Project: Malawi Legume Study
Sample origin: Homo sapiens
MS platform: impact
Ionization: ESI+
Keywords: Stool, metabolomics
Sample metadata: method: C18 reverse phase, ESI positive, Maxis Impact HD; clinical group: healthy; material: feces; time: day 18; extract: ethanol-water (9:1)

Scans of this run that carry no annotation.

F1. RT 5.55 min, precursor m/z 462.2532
m/z (Th)  Height %
462.2519  100
419.2110  91
299.2552  34
194.9993  16
401.1890  15
165.0897  13
164.0093  12
189.1647  10
441.1877  10
419.1699  10
178.9688  9
420.2196  9
93.0693  8
228.9742  8
136.9312  8
183.0372  8
310.0396  8
81.0672  7
217.2013  7
120.0862  6
244.0787  6
254.2509  6
415.9243  6
190.9624  6
233.1718  6
237.9924  6
245.0391  6
456.0160  6

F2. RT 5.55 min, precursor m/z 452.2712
m/z (Th)  Height %
311.2574  100
452.2762  61
312.2564  30
313.2693  18
350.9487  12
216.0638  11
450.3066  11
293.1432  10
434.2639  10
290.2527  10
372.2374  10
418.2643  10
144.9518  9
281.1412  9
392.2216  9
315.1011  9
441.7281  9
177.0325  8
177.0075  8
204.1848  8
255.1702  8
341.2393  8
187.1440  8
192.9956  8
279.1543  8
280.2616  8
309.0130  8
115.0760  7

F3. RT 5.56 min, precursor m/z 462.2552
m/z (Th)  Height %
462.2550  100
419.2128  39
299.2529  23
420.2208  16
165.0893  12
195.0014  11
401.2032  11
99.0795  6
453.6591  6
120.9662  5
421.2233  5
217.1593  5
378.7317  5
374.8352  5
397.2582  5
321.2313  4
343.0233  4
419.7252  4
236.2327  4
269.2660  4
299.3679  4
450.7566  4
182.0172  4
199.0983  4
243.9826  4
267.9100  4
447.2927  4
93.0694  4

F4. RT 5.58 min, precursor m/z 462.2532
m/z (Th)  Height %
462.2520  100
419.2149  66
401.2033  16
195.0007  14
300.2603  12
299.2521  11
164.0066  8
420.2137  8
429.2121  6
173.0709  6
165.0944  5
421.2290  5
176.9903  4
316.8488  4
299.3056  4
402.2058  4
419.0974  4
428.5091  4
194.8728  4
211.7814  4
415.1931  4
375.0625  4
459.2453  4
442.2127  3
99.0559  3
290.9046  3
123.1210  3
181.0895  3

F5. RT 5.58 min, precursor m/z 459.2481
m/z (Th)  Height %
419.2096  100
299.2558  54
420.2127  17
401.2041  17
339.2454  11
459.2470  10
165.0897  8
197.0027  8
246.9947  8
91.0537  8
249.1060  8
195.0009  7
151.0711  7
439.3557  7
302.3010  6
399.1704  6
247.9285  5
453.1483  5
164.0057  5
215.1737  5
299.2083  5
248.0883  5
302.1613  5
301.2096  5
399.1446  5
441.2673  5
154.9489  5
275.1891  5

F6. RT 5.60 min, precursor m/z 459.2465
m/z (Th)  Height %
419.2120  100
299.2577  24
85.0302  17
120.9661  12
145.9960  10
453.1903  10
228.9741  9
420.2311  9
194.9988  8
154.9367  8
273.1548  7
270.9241  7
438.7388  7
285.2451  7
308.9474  7
79.0187  6
223.1048  6
401.1954  6
192.9620  6
439.2965  6
401.1700  6
249.1857  5
444.1075  5
191.8509  5
393.0891  5
396.1215  5
435.1949  5
232.9751  5

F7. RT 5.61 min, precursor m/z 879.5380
m/z (Th)  Height %
440.2723  100
299.2551  46
441.2841  20
879.5319  10
300.2623  8
459.7523  5
422.2641  4
643.7603  4
268.2519  4
529.9765  4
634.2474  4
111.1143  4
225.2225  4
274.1966  4
140.0701  4
424.9408  4
787.0713  4
380.1907  3
635.1075  3
642.8082  3
771.2401  3
137.0884  3
250.0032  3
378.1316  3
673.0078  3
180.9883  3
355.8842  3
436.2664  3

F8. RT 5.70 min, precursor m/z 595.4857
m/z (Th)  Height %
309.2368  100
310.2407  19
306.2291  13
449.3535  11
449.8560  7
306.7309  5
172.1093  2
450.3568  2

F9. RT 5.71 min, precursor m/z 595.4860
m/z (Th)  Height %
309.2371  100
310.2408  18
449.3546  12
306.2289  11
449.8555  8
306.7313  5
450.3577  3
181.1164  2

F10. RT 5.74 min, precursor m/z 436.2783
m/z (Th)  Height %
436.2802  100
299.2563  83
264.2655  20
81.0707  14
379.2188  9
165.0896  8
155.0073  7
96.0865  6
268.2635  6
216.0637  6
109.1006  5
136.0716  5
139.0958  5
142.0213  5
153.0942  5
182.1959  5
356.8183  5
314.1602  5
422.2566  5
142.0103  5
243.2311  5
356.2627  5
417.4559  5
133.0072  4
280.1175  4
395.7687  4
422.2902  4
434.3267  4

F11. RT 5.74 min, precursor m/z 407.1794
m/z (Th)  Height %
407.1825  100
151.0812  10
354.1301  8
405.2433  8
355.8813  8
385.0101  7
405.2967  6
159.1116  6
232.9717  6
372.0916  6
135.1114  5
239.2189  5
322.2928  5
269.9282  5
138.1325  4
363.9829  4
359.1926  4
388.2796  4
181.0788  4
263.1309  4
199.0376  3
405.1921  3
252.9984  3
272.9238  3

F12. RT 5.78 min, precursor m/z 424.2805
m/z (Th)  Height %
424.2781  100
252.2626  38
406.2618  23
89.0571  19
285.2426  19
270.2715  16
406.3192  13
155.0051  12
253.2671  12
145.1506  11
335.0957  11
230.9602  11
377.3229  11
390.8326  11
291.1344  10
338.1034  10
389.0443  10
182.0397  9
175.0880  9
272.1068  8
305.1674  8
75.0470  8
147.0862  8
81.0699  7
346.0774  7
124.9977  7
213.0965  7
220.9538  7

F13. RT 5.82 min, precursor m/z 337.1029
m/z (Th)  Height %
337.1025  100
335.1935  11
263.0907  7
163.0031  7
335.2584  7
95.0593  6
123.0315  6
239.0565  6
221.8963  5
335.2262  5
174.0080  5
249.1841  5
277.2132  5
83.0826  5
155.0426  4
212.9316  4
313.0750  4
95.0801  4
271.1476  4
197.9833  4
263.1971  3
335.0432  3
276.0863  3
319.1449  3

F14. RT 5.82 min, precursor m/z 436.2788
m/z (Th)  Height %
299.2563  100
436.2777  87
264.2682  33
282.2742  20
422.2654  17
268.2591  17
81.0670  16
212.9930  11
417.2938  11
406.2238  11
190.9622  10
416.7148  10
340.3063  9
351.2272  9
241.1355  9
343.1934  8
258.0372  8
391.3918  7
418.2764  7
422.8527  7
137.0522  7
355.2259  7
408.1841  7
267.2702  6
300.0127  6
154.9414  6
155.0101  6
199.9980  6

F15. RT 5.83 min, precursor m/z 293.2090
m/z (Th)  Height %
293.2060  100
134.0117  12
281.1887  8
194.1472  8
234.9066  8
165.0692  8
278.2828  7
245.9635  7
85.0278  6
189.0072  6
268.1850  6
125.0962  6
185.1294  6
235.1661  6
93.0677  5
145.0517  5
149.1294  5
176.9126  5
219.2015  5
137.0907  5

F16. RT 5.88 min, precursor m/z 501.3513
m/z (Th)  Height %
501.3522  100
499.2589  12
499.1963  10
437.2035  9
313.2674  8
470.2185  7
498.2358  7
386.0324  6
451.1964  6
499.3906  6
414.0815  5
339.2666  5
422.1405  5
141.0629  5
438.9150  5
161.9710  5
465.2780  5
445.9526  5
390.2434  4
456.2463  4
356.0198  4
378.1801  4
409.3279  4
446.3064  4
189.0709  4
395.1810  4
431.1859  4
139.1100  4

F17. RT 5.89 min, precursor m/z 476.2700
m/z (Th)  Height %
476.2725  100
433.2293  78
474.3609  21
313.2719  17
434.2292  14
120.9636  12
165.0914  11
339.2830  10
415.2160  8
176.9931  7
353.2614  7
416.2289  6
308.9384  5
386.6653  5
337.2689  4
425.3300  4
435.2468  4
314.2784  4
320.7017  4
335.7466  4
137.0626  4
85.1029  4
443.3453  4
229.0977  4
173.1883  3
290.3582  3
428.2119  3
452.7249  3

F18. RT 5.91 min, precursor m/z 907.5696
m/z (Th)  Height %
454.2892  100
313.2710  39
455.2925  27
314.2723  18
907.5709  12
436.2753  9
282.2741  7
216.0602  6
456.2932  5
454.2309  4
315.2788  4
455.2492  4
313.2299  4
457.2918  3
667.8439  3
459.2532  3
665.2676  3
558.3536  3
230.0479  3
801.3483  3
536.6259  3
438.1080  2
487.1630  2
174.0600  2
242.0203  2
283.2813  2
319.1544  2
437.1969  2

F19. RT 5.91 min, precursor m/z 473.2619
m/z (Th)  Height %
433.2280  100
313.2701  42
434.2262  19
449.1930  19
451.7470  17
194.9999  16
314.2698  13
415.2195  12
176.9919  12
172.9483  12
452.2383  12
471.3336  11
203.1131  9
136.9309  9
308.9427  9
140.0725  9
470.3293  9
164.0066  9
414.2184  8
433.3596  7
119.0811  7
123.0771  7
445.6812  7
124.1253  7
190.9599  6
355.1804  6
426.0109  6
469.9667  6

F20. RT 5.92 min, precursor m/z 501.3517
m/z (Th)  Height %
501.3514  100
498.2519  17
140.0686  8
437.1989  8
499.2699  7
438.2021  5
449.2519  5
446.0187  5
403.2386  4
398.2084  4
234.9920  4
451.7443  4
124.9996  3
295.0726  3
211.0704  3
414.7165  3
97.0127  3
313.1609  3
425.2939  3
439.2013  3
173.0136  3
240.9736  3
204.0002  3
314.2808  3
324.0954  3
400.3099  3
119.0780  2
313.2702  2

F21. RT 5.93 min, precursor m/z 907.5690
m/z (Th)  Height %
454.2903  100
313.2691  35
455.2927  21
282.2778  12
907.5644  10
314.2733  9
436.2812  8
456.2957  3
216.0590  3

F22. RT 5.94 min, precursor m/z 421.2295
m/z (Th)  Height %
421.2288  100
321.1392  19
146.9802  11
221.0495  8
252.2657  7
203.0398  4
270.2838  3
401.0736  2
286.7770  2
419.1555  2
168.0465  2
322.1683  2
325.1360  2
141.0905  2
146.9452  2
373.2269  2
389.7227  2
140.0654  2
369.1265  1
402.2719  1
402.3050  1
323.0975  1
419.2345  1
179.0395  1
298.2610  1
109.1052  1
146.0971  1
109.0260  1

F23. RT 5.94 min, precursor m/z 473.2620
m/z (Th)  Height %
433.2293  100
313.2722  29
434.2317  17
415.2207  12
470.3147  9
85.0264  8
467.2040  7
195.0010  7
246.9879  7
471.3262  7
120.9630  7
364.9600  7
449.2004  6
85.1028  6
326.9474  6
396.3422  6
382.9760  5
415.3396  5
353.2641  5
147.1225  5
313.3236  4
451.7365  4
243.2189  4
295.1982  4
165.1454  4
314.2736  4
433.1467  4
473.2639  4

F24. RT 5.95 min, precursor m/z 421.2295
m/z (Th)  Height %
421.2287  100
321.1407  15
146.9795  7
221.0535  6
252.2696  5
419.1736  4
203.0397  2
254.0609  1
164.9958  1
419.2820  1
322.1385  1
204.0536  1
86.9641  1
345.1524  1
329.2445  1
391.3015  1
85.0261  1
223.2355  1
223.0235  1
222.0572  1
350.2433  1
80.0479  1
321.0379  1
247.1391  1
257.0449  1
270.2719  1
153.9914  1
252.2407  1

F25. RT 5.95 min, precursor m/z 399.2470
m/z (Th)  Height %
299.1590  100
399.2480  97
199.0705  84
397.2897  47
101.0944  26
83.0853  17
98.9850  13
299.1068  10
187.0374  9
300.1570  9
182.0904  7
143.0098  7
201.0718  6
320.1281  6
366.7043  5
243.1946  5
193.9566  5
121.0970  5
85.0262  4
263.9688  4
343.1785  4
377.6911  4
129.9343  4
191.1115  4
229.0694  4
273.1884  4
375.1243  4
102.1018  4

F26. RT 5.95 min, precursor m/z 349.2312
m/z (Th)  Height %
349.2324  100
136.0607  9
136.9278  9
231.9696  7
81.0646  6
333.1631  5
147.1174  5
227.1331  5
347.2838  5
248.2053  5
244.0025  4
331.3092  4
99.0460  4
289.1584  4
166.0914  4
288.9256  4
314.0483  4
346.7329  3
347.3652  3

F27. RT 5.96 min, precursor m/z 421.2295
m/z (Th)  Height %
421.2284  100
321.1393  11
146.9793  7
419.1767  6
221.0527  3
252.2686  2
355.2116  1
164.9986  1
332.7427  1
371.1071  1
253.1324  1
271.1454  1
321.0835  1
254.1304  1
265.1360  1
270.2739  1
349.3758  1
419.2878  1
406.2693  1
410.9330  1
101.0975  1
81.0303  1
172.9447  1
337.2040  1
403.1590  1
192.8807  1
230.1361  1
351.2934  1

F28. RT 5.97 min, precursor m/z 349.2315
m/z (Th)  Height %
349.2351  100
91.0527  6
287.1520  6
293.1177  6
190.9654  6
108.0858  5
337.6687  5
203.9352  5
220.0637  5
237.0229  5
338.2071  5
111.1153  4
321.0909  4
343.2605  4
209.1855  4
261.1720  4
347.1781  4
119.0847  3
241.9895  3
265.9939  3
267.7809  3
332.0363  3

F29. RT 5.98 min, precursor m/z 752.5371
m/z (Th)  Height %
454.2884  100
313.2727  55
455.2915  23
314.2769  12
436.2812  12
282.2796  8
455.2470  5
315.2832  4
557.7721  4
604.8355  4
368.8141  4
454.4704  4
177.0598  4
718.8905  4
389.2208  4
477.1579  4
339.3015  3
614.7745  3
454.1825  3
679.4096  3
415.2067  3
500.3988  3
135.1160  3
169.1218  3
216.0656  3
719.3527  3
292.9136  3
393.2347  3

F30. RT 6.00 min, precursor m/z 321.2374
m/z (Th)  Height %
321.2357  100
281.2549  20
232.9921  12
113.0581  10
169.1043  10
136.9290  9
319.2182  9
279.1787  8
97.0994  8
266.0095  8
165.0024  7
193.1483  7
96.0835  7
239.2294  7
319.1372  7
187.1201  6
250.2416  6
299.1303  6
